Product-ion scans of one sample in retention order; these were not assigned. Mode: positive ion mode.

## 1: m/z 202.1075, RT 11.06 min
{"mz": [202.108, 184.097, 174.055, 157.050, 143.090, 142.087], "ab": [81, 2, 4, 3, 4, 100]}

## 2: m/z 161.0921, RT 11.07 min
{"mz": [161.093, 115.087, 103.967, 90.056, 86.061, 79.901, 60.045], "ab": [62, 17, 3, 100, 3, 4, 3]}

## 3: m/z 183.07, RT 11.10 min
{"mz": [165.053, 164.082, 150.155, 112.037, 100.051, 62.962], "ab": [45, 69, 45, 100, 51, 41]}

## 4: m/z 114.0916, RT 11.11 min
{"mz": [114.092, 97.066, 96.082, 95.061, 95.025, 86.061, 79.055, 73.041, 71.050, 69.071, 69.034, 68.051, 57.071, 56.051, 55.055, 53.003], "ab": [100, 1, 5, 4, 1, 5, 5, 1, 1, 4, 1, 5, 1, 1, 1, 1]}

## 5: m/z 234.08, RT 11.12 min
{"mz": [234.078, 193.132, 175.080, 174.077, 144.993, 132.066, 112.074, 88.022], "ab": [67, 2, 15, 100, 62, 5, 15, 2]}

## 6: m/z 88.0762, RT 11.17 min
{"mz": [88.077, 72.082, 72.045, 71.070, 70.066], "ab": [100, 20, 5, 1, 27]}

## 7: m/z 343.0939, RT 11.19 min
{"mz": [343.095, 214.052, 197.777, 170.043, 156.141, 152.032, 122.085], "ab": [100, 13, 2, 17, 2, 11, 2]}

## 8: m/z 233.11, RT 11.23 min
{"mz": [233.113, 175.080, 174.077, 144.994, 132.066, 112.074], "ab": [18, 4, 100, 25, 3, 5]}

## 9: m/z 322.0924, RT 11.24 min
{"mz": [322.093, 258.901, 174.060, 160.076, 148.061, 146.064, 104.054, 104.024, 98.061, 69.022], "ab": [100, 2, 3, 2, 19, 3, 2, 1, 2, 1]}

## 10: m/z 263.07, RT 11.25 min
{"mz": [155.872, 104.993, 70.026], "ab": [6, 100, 5]}

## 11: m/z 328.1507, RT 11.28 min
{"mz": [328.152, 310.140, 286.141, 282.146, 238.120, 228.107, 227.103, 210.125, 185.093, 183.114, 174.992, 114.056, 98.985], "ab": [100, 1, 3, 3, 3, 4, 62, 3, 4, 4, 6, 9, 20]}

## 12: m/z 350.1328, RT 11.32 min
{"mz": [350.134, 322.138, 279.114, 278.143, 278.112, 249.084, 234.122, 165.064, 60.905], "ab": [100, 16, 2, 2, 43, 11, 16, 3, 1]}

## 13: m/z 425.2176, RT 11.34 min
{"mz": [425.219, 407.207, 389.198, 379.214, 371.186, 361.202, 353.176, 343.193, 342.225, 325.181, 307.173, 304.191, 293.775, 279.175, 225.129, 219.102, 201.127, 173.132, 140.151, 85.118, 76.022], "ab": [100, 39, 53, 6, 25, 24, 6, 55, 6, 22, 7, 7, 5, 7, 6, 7, 6, 6, 5, 5, 5]}

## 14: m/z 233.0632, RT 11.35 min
{"mz": [233.064, 175.080, 174.077, 144.994, 132.066, 112.074, 74.038], "ab": [96, 3, 100, 53, 5, 13, 2]}

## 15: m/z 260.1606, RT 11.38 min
{"mz": [260.161, 242.151, 151.085, 149.024, 147.113, 130.087, 129.103, 120.007, 114.056, 112.839, 105.111, 104.108, 101.108, 94.878, 86.061, 84.082, 72.949, 50.067], "ab": [100, 5, 2, 11, 77, 41, 31, 2, 12, 2, 3, 3, 2, 2, 4, 19, 2, 2]}

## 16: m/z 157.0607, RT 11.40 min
{"mz": [157.061, 152.969, 139.051, 134.997, 116.987, 116.973, 114.056, 111.056, 98.976], "ab": [97, 2, 41, 2, 3, 7, 7, 100, 3]}

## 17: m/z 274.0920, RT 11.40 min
{"mz": [274.096, 256.082, 238.072, 234.078, 233.063, 230.080, 226.071, 192.067, 175.151, 142.051, 130.050, 129.039, 127.040, 114.055, 109.029, 97.029, 96.077, 66.883], "ab": [35, 42, 100, 6, 28, 4, 31, 18, 3, 24, 97, 3, 6, 5, 4, 55, 3, 3]}

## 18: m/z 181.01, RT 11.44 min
{"mz": [181.009, 162.998, 158.013, 153.008, 140.002, 136.076, 134.997, 132.988, 120.988, 116.987, 104.993, 98.976, 70.098, 62.983], "ab": [45, 64, 8, 13, 4, 5, 79, 5, 42, 100, 51, 92, 3, 30]}

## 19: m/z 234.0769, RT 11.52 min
{"mz": [234.078, 174.077, 163.003, 144.993, 112.074, 98.076, 88.022, 77.916], "ab": [82, 19, 3, 100, 27, 2, 4, 2]}

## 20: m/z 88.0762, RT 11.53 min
{"mz": [88.077, 72.082, 72.045, 71.069, 70.066], "ab": [100, 20, 5, 1, 27]}

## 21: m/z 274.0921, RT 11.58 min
{"mz": [274.093, 256.082, 239.076, 238.072, 227.075, 226.072, 210.077, 192.066, 164.071, 154.051, 142.050, 131.054, 130.050, 127.040, 114.056, 109.029, 97.029, 84.045], "ab": [22, 49, 7, 90, 2, 36, 2, 12, 2, 3, 22, 5, 100, 7, 2, 7, 53, 6]}

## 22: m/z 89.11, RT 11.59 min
{"mz": [72.082, 72.045, 71.070, 70.066], "ab": [100, 21, 4, 28]}

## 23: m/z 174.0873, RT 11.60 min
{"mz": [174.088, 115.059, 115.040, 114.056, 112.088, 98.985, 88.077, 71.050, 70.066, 60.057], "ab": [43, 2, 2, 100, 3, 3, 4, 10, 53, 6]}

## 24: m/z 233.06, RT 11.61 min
{"mz": [233.064, 174.077, 172.097, 144.994, 113.069, 112.074, 91.119, 62.961, 50.041], "ab": [100, 32, 3, 73, 3, 18, 3, 3, 2]}

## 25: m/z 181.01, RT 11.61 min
{"mz": [181.009, 173.972, 162.998, 158.014, 153.008, 134.997, 132.988, 120.988, 116.987, 104.993, 98.976, 62.983], "ab": [40, 4, 72, 6, 6, 98, 16, 34, 100, 70, 98, 23]}

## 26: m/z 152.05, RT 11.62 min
{"mz": [152.048, 134.060, 123.092, 104.907, 59.074, 58.066], "ab": [100, 4, 2, 2, 20, 15]}

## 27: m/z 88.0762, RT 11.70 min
{"mz": [88.077, 72.082, 72.045, 70.066], "ab": [100, 17, 4, 28]}

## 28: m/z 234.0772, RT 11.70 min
{"mz": [234.078, 174.078, 144.994, 135.985, 130.050, 112.074], "ab": [85, 4, 100, 3, 3, 34]}

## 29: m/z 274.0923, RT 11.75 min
{"mz": [274.091, 257.087, 256.083, 239.077, 238.072, 234.078, 233.065, 226.072, 192.066, 142.050, 130.050, 127.039, 97.029, 50.915], "ab": [29, 4, 48, 5, 83, 5, 5, 44, 16, 33, 100, 6, 45, 3]}

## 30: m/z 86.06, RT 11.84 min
{"mz": [86.061, 70.038, 69.035, 68.051, 53.003], "ab": [32, 2, 100, 6, 6]}

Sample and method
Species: Nocardioides_sp
MS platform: Q Exactive
Study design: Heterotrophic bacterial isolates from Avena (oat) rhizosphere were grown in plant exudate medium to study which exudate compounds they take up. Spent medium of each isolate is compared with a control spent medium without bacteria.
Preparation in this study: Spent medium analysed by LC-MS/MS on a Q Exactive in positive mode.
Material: spent medium
Method: Q Exactive, positive mode, LC-MS/MS
Treatment: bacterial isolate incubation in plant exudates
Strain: URHA0020
Data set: Avena isolates exudates uptake
